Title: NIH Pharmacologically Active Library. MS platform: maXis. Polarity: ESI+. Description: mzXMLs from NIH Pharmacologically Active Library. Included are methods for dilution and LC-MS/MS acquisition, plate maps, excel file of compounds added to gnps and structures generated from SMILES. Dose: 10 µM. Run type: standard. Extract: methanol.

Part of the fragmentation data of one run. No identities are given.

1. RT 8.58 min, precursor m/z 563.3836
mz,intensity
563.376,100
561.371,27
560.379,24
561.340,17
505.428,16
316.676,16
355.111,14
347.189,13
448.259,13
138.137,13
226.215,12
494.848,12
158.972,12
345.915,12
357.131,12
187.125,11
320.146,11
366.303,11

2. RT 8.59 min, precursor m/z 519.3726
mz,intensity
407.241,100
517.373,67
408.232,48
277.100,47
517.452,36
123.096,34
191.042,33
182.012,32
479.342,32
125.139,31
477.322,31
93.065,29
330.253,29
348.039,29
481.342,28
181.050,27
109.101,27
121.102,27

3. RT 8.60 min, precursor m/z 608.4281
mz,intensity
355.068,100
281.051,51
266.996,48
147.068,41
299.058,32
149.047,32
239.098,30
285.007,30
222.086,28
265.028,26
267.999,24
221.083,23
268.987,23
605.425,23
418.982,22
606.391,22
401.979,21
300.058,21

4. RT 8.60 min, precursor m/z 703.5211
mz,intensity
703.513,100
701.453,19
591.384,19
122.099,19
700.463,12
700.473,12
245.113,11
462.298,11
479.262,11
592.391,10
190.117,9
320.156,9
641.449,8
304.149,7
286.145,7
170.112,6
199.133,6
690.169,6

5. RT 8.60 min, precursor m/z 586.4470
mz,intensity
418.245,100
306.124,81
474.312,56
475.310,54
419.253,43
530.373,42
307.128,39
362.185,39
531.378,31
363.190,24
583.348,22
519.375,21
250.062,20
378.684,20
136.116,19
109.101,19
181.948,19
191.188,19

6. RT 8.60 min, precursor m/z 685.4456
mz,intensity
359.023,100
683.430,84
530.410,75
578.982,71
590.412,70
575.429,68
467.281,65
356.061,64
363.179,62
519.164,62
175.153,61
634.925,61
304.166,60
683.763,60
584.883,59
147.070,57
589.861,57
230.921,56

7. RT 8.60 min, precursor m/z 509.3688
mz,intensity
507.341,100
509.362,43
121.100,35
232.269,35
242.272,35
397.237,34
449.419,34
264.116,33
308.814,33
232.108,32
272.106,32
246.822,31
318.798,31
217.186,30
232.069,30
226.895,29
56.003,29
425.227,29

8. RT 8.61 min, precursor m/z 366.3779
mz,intensity
284.293,100
190.163,27
141.074,24
145.143,24
212.141,24
262.143,23
210.027,22
133.982,21
145.873,21
257.054,20
198.127,19
93.071,19
268.021,19
296.173,19
147.089,18
285.293,18
363.187,18
80.959,17

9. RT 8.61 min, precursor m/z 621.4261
mz,intensity
621.417,100
565.376,22
619.421,19
487.325,14
618.505,14
293.957,14
619.371,14
582.527,13
581.461,13
579.341,12
530.806,12
531.536,12
430.281,11
618.646,11
619.478,11
346.104,11
617.800,11
74.950,11

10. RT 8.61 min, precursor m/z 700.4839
mz,intensity
591.385,100
367.140,72
700.478,65
462.288,60
474.305,57
190.119,55
479.262,55
253.073,53
418.242,52
245.117,46
592.391,45
181.055,43
696.474,43
334.936,40
234.172,37
331.191,37
588.338,37
116.104,36

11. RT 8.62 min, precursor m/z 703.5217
mz,intensity
591.387,100
122.097,58
479.262,48
350.158,39
592.394,39
700.474,33
701.460,28
366.148,22
642.566,21
461.247,21
418.248,21
261.065,19
108.081,19
312.252,18
593.392,18
324.209,18
118.066,18
367.137,18

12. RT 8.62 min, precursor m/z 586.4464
mz,intensity
474.312,100
418.247,56
475.317,46
362.188,31
306.126,26
250.065,25
363.189,19
324.199,18
530.376,16
419.251,16
268.149,15
342.211,11
405.671,10
184.065,10
476.307,10
167.068,9
102.857,9
243.091,9

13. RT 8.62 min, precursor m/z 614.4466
mz,intensity
614.438,100
502.314,36
611.407,26
503.315,19
357.069,15
223.080,15
286.018,13
222.088,13
282.059,12
467.832,12
612.420,12
175.109,12
334.143,12
546.415,12
109.101,11
283.054,11
299.071,11
400.975,11

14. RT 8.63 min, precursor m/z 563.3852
mz,intensity
561.387,100
282.273,52
158.957,44
184.892,43
560.375,42
330.189,38
59.053,37
482.194,37
105.071,37
114.092,37
158.964,37
273.158,37
391.097,37
521.380,37
527.323,37
185.079,36
156.077,35
170.143,35

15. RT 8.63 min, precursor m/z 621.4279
mz,intensity
621.421,100
619.411,40
206.126,16
619.455,16
123.037,15
518.356,13
204.074,13
619.588,12
507.269,12
602.443,12
619.735,12
233.086,12
236.153,12
265.130,12
282.286,12
311.301,11
574.385,11
618.444,11

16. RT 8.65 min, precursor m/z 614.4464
mz,intensity
614.439,100
611.420,51
502.305,46
612.393,24
268.985,23
390.198,23
558.373,23
326.974,21
612.455,21
301.059,20
357.066,20
612.911,19
239.098,18
300.057,18
509.331,17
180.127,17
297.095,17
114.107,17

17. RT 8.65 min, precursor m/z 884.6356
mz,intensity
374.156,100
824.595,79
772.491,67
825.605,67
712.439,60
302.175,51
300.157,50
328.161,49
600.347,48
608.393,45
881.664,45
284.165,44
712.482,43
252.888,42
282.146,41
286.145,41
488.234,41
267.078,40

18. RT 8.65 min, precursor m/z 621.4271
mz,intensity
621.418,100
619.389,25
333.066,14
618.424,13
169.042,13
619.463,12
396.234,12
521.553,11
576.543,11
619.751,11
158.966,10
174.128,10
371.104,10
457.345,10
177.046,10
576.648,9
277.133,9
122.112,9

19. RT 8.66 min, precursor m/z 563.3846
mz,intensity
563.382,100
561.394,34
561.356,24
561.464,20
284.810,19
155.077,17
518.317,17
158.967,16
156.986,15
122.112,15
422.147,15
209.117,14
417.941,14
558.348,14
281.297,13
307.808,13
514.852,11
315.170,11

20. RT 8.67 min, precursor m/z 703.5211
mz,intensity
703.513,100
479.261,36
591.385,36
122.096,19
592.388,12
367.138,7
480.266,6
226.952,5
349.125,5
158.960,4
481.268,3
593.385,3
701.437,3
293.070,3
368.140,3
423.196,3
517.322,2
700.298,2

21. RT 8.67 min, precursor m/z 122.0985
mz,intensity
107.074,100
106.067,80
108.080,32
80.025,27
92.079,26
89.036,26
120.083,23
122.097,23
92.045,15
106.122,8

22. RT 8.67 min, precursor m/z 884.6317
mz,intensity
884.623,100
600.357,37
330.173,30
712.473,29
825.602,23
824.594,23
328.163,22
713.496,19
501.314,19
256.167,18
660.391,16
773.487,16
772.509,16
374.145,15
346.164,13
599.389,13
363.298,13
146.926,12

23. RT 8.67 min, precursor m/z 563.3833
mz,intensity
561.395,100
215.109,45
215.974,45
208.215,44
560.024,42
129.992,40
160.010,37
168.936,37
522.382,35
291.897,34
195.210,34
525.155,34
158.964,33
172.114,33
184.889,32
505.343,32
524.426,32
514.903,31

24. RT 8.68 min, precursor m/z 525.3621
mz,intensity
411.255,100
227.202,96
523.600,95
184.889,89
212.066,87
476.195,84
151.151,82
342.265,80
244.163,77
243.209,75
316.139,75
522.512,70
252.877,68
298.339,68
485.426,68
264.256,64
484.352,64
140.147,62

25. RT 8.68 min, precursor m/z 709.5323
mz,intensity
122.097,100
530.374,33
418.253,30
474.315,28
707.447,25
706.503,24
531.387,22
279.090,21
705.482,20
668.442,18
123.097,16
109.104,16
706.534,15
707.204,15
199.176,15
603.392,15
661.436,15
363.200,15

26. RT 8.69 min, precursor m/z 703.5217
mz,intensity
591.385,100
479.263,69
592.387,32
367.134,23
480.269,22
461.251,14
593.389,14
349.127,12
368.143,10
122.096,10
647.452,8
405.192,7
129.982,6
481.271,6
701.446,5
350.131,5
535.314,5
661.446,5

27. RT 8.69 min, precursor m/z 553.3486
mz,intensity
497.279,100
498.278,35
551.362,24
551.629,19
551.404,12
441.221,12
551.567,11
314.185,10
551.355,9
118.122,8
424.759,8
127.155,8
370.215,8
132.069,8
444.324,8
240.176,7
494.190,7
431.352,7

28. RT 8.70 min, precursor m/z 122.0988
mz,intensity
107.074,100
106.065,54
108.077,28
122.096,27

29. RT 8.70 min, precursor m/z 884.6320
mz,intensity
825.605,100
881.540,97
374.158,96
775.532,68
103.055,66
117.090,66
330.172,63
824.603,62
532.018,61
712.476,60
116.087,59
236.088,56
300.160,56
318.168,56
488.215,56
255.138,55
310.153,55
444.203,54

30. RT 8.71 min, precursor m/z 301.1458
mz,intensity
212.236,100
254.203,36
299.211,36
181.082,34
99.039,33
140.050,31
224.107,31
91.056,30
138.997,30
213.142,30
258.129,30
212.138,29
186.063,27
187.101,27
241.164,26
200.104,25
214.155,23
199.128,23

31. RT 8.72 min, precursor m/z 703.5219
mz,intensity
591.385,100
479.259,56
592.385,34
480.262,18
367.137,14
461.242,13
593.384,10
535.309,9
593.391,7
701.503,5
591.017,4
349.126,4
335.217,4
661.450,4
391.272,4
671.779,4
692.577,4
425.744,4

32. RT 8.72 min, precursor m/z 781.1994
mz,intensity
779.540,100
122.095,79
356.066,71
283.253,70
224.065,67
299.062,61
355.067,58
285.010,57
207.035,52
226.953,52
778.951,48
353.153,48
779.499,47
359.041,46
216.919,45
123.088,42
415.272,42
685.446,41

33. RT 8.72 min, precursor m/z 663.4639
mz,intensity
551.332,100
607.385,85
661.475,62
345.158,60
439.197,52
495.258,42
493.266,39
170.964,38
660.463,37
608.390,36
661.438,36
579.351,36
612.370,34
457.272,30
660.621,29
350.223,28
401.237,28
439.459,27

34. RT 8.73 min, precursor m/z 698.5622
mz,intensity
591.382,100
181.049,74
253.071,61
479.256,47
163.074,45
235.064,37
207.065,36
153.052,33
254.086,23
654.308,20
639.285,19
335.210,19
169.015,18
181.087,18
197.086,17
131.999,17
187.093,16
182.054,16

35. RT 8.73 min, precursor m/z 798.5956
mz,intensity
798.586,100
574.347,45
686.445,42
686.460,42
796.549,31
136.105,24
528.297,21
795.524,20
687.465,19
258.147,18
383.159,18
796.041,17
180.164,17
612.843,16
646.729,16
613.499,16
719.510,16
750.502,16

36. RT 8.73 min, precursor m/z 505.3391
mz,intensity
505.337,100
503.423,40
365.188,33
372.247,33
467.309,31
197.111,30
159.115,29
347.783,29
363.293,28
503.319,28
391.329,28
502.390,28
316.185,25
284.813,25
431.158,25
286.144,24
304.235,24
157.098,23

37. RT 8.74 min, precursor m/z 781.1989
mz,intensity
781.188,100
268.987,20
779.506,20
283.054,18
279.091,17
299.059,15
356.070,15
360.032,13
359.035,13
408.764,12
228.045,12
729.791,12
123.110,12
149.045,11
297.102,11
417.042,11
778.490,11
118.971,11

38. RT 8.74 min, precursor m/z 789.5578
mz,intensity
279.086,100
789.549,68
233.080,43
297.098,26
205.084,21
617.406,20
237.080,19
703.512,19
171.081,18
207.096,18
189.088,17
361.225,17
280.090,14
251.092,14
125.063,13
108.081,13
187.075,13
145.818,13

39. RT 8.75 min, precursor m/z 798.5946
mz,intensity
798.586,100
574.326,39
796.534,30
462.199,29
518.264,25
687.439,25
686.456,22
575.353,20
795.537,20
122.097,18
687.475,18
249.107,18
605.377,17
688.462,17
435.948,17
575.322,16
760.003,16
214.161,16

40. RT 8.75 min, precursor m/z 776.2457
mz,intensity
355.071,100
341.016,73
359.029,69
223.064,66
299.064,63
147.066,62
285.013,55
281.052,47
149.043,41
287.007,38
360.029,38
356.072,35
430.083,35
226.040,33
265.966,32
361.032,31
429.084,31
207.030,30

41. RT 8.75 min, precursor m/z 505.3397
mz,intensity
503.322,100
503.443,88
335.209,72
454.773,67
387.292,64
184.896,63
502.432,63
284.823,62
271.162,57
93.083,55
143.093,55
485.482,55
203.063,54
330.724,54
404.237,54
465.309,54
259.229,53
147.111,49

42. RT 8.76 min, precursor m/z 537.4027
mz,intensity
369.202,100
296.814,58
535.420,54
508.351,53
503.824,50
534.941,49
519.400,48
534.352,48
250.189,46
449.871,46
127.038,45
137.133,45
184.883,45
215.085,44
295.796,44
119.084,43
372.197,43
436.222,43

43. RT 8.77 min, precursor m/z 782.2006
mz,intensity
779.502,100
122.097,64
129.987,57
483.996,46
474.970,45
778.567,44
285.018,40
364.029,40
359.072,39
270.968,38
443.993,38
115.072,37
267.998,37
283.049,37
391.191,37
429.091,37
554.375,37
69.072,36

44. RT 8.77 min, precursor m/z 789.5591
mz,intensity
279.085,100
233.079,71
729.532,42
297.092,40
207.101,40
261.079,38
235.093,37
215.071,36
205.086,36
251.090,35
617.410,34
505.253,32
505.291,32
787.513,32
617.403,32
280.090,31
703.520,27
320.150,24

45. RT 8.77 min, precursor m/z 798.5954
mz,intensity
574.334,100
686.458,81
795.551,75
795.533,59
444.186,54
575.327,46
495.828,43
532.289,39
708.459,36
182.093,35
516.994,35
687.454,35
795.846,34
445.201,33
122.104,32
243.115,31
688.474,30
139.044,30

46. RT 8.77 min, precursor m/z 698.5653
mz,intensity
591.383,100
253.072,64
181.049,58
479.261,38
235.058,35
163.074,31
209.079,25
161.055,21
135.080,19
135.040,16
207.062,14
151.075,14
349.125,14
535.319,13
133.078,12
225.076,12
645.367,12
483.370,12

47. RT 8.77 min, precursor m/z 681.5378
mz,intensity
679.458,100
253.070,72
161.057,69
207.066,63
235.055,54
163.077,53
181.050,38
135.079,33
181.084,30
225.075,30
179.071,29
209.076,23
135.062,21
582.392,21
207.159,19
100.854,17
107.084,17
164.084,17

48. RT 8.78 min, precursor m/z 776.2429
mz,intensity
299.056,100
355.070,70
357.066,67
774.572,57
359.030,56
225.040,46
341.012,44
258.143,42
223.065,41
552.315,38
773.588,37
182.058,35
772.484,35
149.044,35
502.400,34
226.068,33
350.159,33
535.277,33

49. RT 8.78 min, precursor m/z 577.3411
mz,intensity
240.955,100
409.142,56
575.414,49
242.957,46
168.939,43
170.938,38
411.142,29
575.384,28
577.337,28
137.138,24
178.943,22
292.209,22
188.934,20
93.000,20
186.807,20
519.373,20
165.151,19
122.933,19

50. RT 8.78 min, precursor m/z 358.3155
mz,intensity
342.280,100
216.134,46
356.256,42
343.270,41
142.062,40
168.081,37
245.186,37
299.164,37
323.675,37
134.101,35
241.166,33
328.253,33
330.210,32
324.947,30
355.655,30
186.114,28
253.147,28
356.219,27

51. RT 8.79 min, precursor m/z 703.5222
mz,intensity
703.512,100
591.386,21
479.259,7
592.390,7
480.266,3
367.137,3
461.256,3
535.326,1
517.307,1
593.385,1
647.446,1
163.080,1
293.059,1
349.132,1
254.068,1
335.218,1
207.067,1
700.495,1

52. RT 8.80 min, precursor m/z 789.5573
mz,intensity
789.551,100
279.088,76
297.094,62
233.080,53
251.094,50
205.086,32
787.511,30
215.067,25
729.529,23
617.402,22
705.545,21
505.257,19
280.082,18
194.135,18
678.433,17
261.149,17
473.865,15
787.549,15

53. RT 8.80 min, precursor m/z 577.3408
mz,intensity
240.959,100
242.958,58
409.139,34
410.149,31
535.393,28
575.415,28
170.936,21
575.372,20
168.937,20
159.110,18
186.948,16
221.110,15
147.116,15
188.951,15
223.946,15
411.138,14
111.049,14
350.275,14

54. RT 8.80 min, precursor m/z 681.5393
mz,intensity
679.463,100
235.063,65
181.048,58
207.063,55
253.068,34
163.076,28
161.061,22
254.070,19
191.067,13
133.067,12
135.077,12
164.081,12
209.077,12
236.069,12
331.166,11
137.056,11
173.807,10
551.310,10

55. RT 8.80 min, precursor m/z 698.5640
mz,intensity
181.049,100
591.384,84
253.070,76
235.061,62
161.058,49
479.262,49
207.064,47
163.076,36
209.080,28
236.061,25
133.063,24
153.051,20
181.084,20
182.054,19
367.141,19
655.315,17
189.057,17
349.119,17

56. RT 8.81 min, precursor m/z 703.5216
mz,intensity
703.512,100
591.387,24
479.258,10
592.388,8
367.136,3
480.265,2
593.396,2
461.252,1
349.124,1
462.252,1
481.270,1
311.073,1
405.184,1
350.132,1
368.142,1
591.285,1
293.063,1
435.275,1

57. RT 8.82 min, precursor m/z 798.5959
mz,intensity
798.585,100
574.328,40
686.461,29
687.458,19
462.206,17
575.339,12
543.363,12
444.199,11
795.550,9
796.548,8
518.261,7
500.270,7
219.006,7
107.075,6
749.362,6
149.054,6
728.421,6
743.463,6

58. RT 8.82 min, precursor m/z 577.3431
mz,intensity
240.958,100
242.956,49
409.140,48
575.375,45
410.144,30
411.148,28
168.940,23
180.094,21
212.219,18
575.432,18
122.089,18
412.156,17
241.814,17
186.945,16
403.006,16
552.357,15
171.061,15
208.128,15

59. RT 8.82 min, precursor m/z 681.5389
mz,intensity
679.456,100
181.049,98
235.058,74
207.063,66
163.074,62
253.069,56
161.061,31
181.081,29
208.071,29
179.064,29
209.078,27
135.081,24
191.070,22
225.080,20
180.072,17
236.820,16
153.057,15
269.974,15

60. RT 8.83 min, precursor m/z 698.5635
mz,intensity
591.386,100
253.070,71
181.049,49
235.060,28
254.074,23
207.064,22
135.082,21
191.072,21
479.260,20
647.463,18
161.057,18
163.076,16
182.056,16
179.068,13
311.300,12
164.079,11
181.085,10
696.432,10
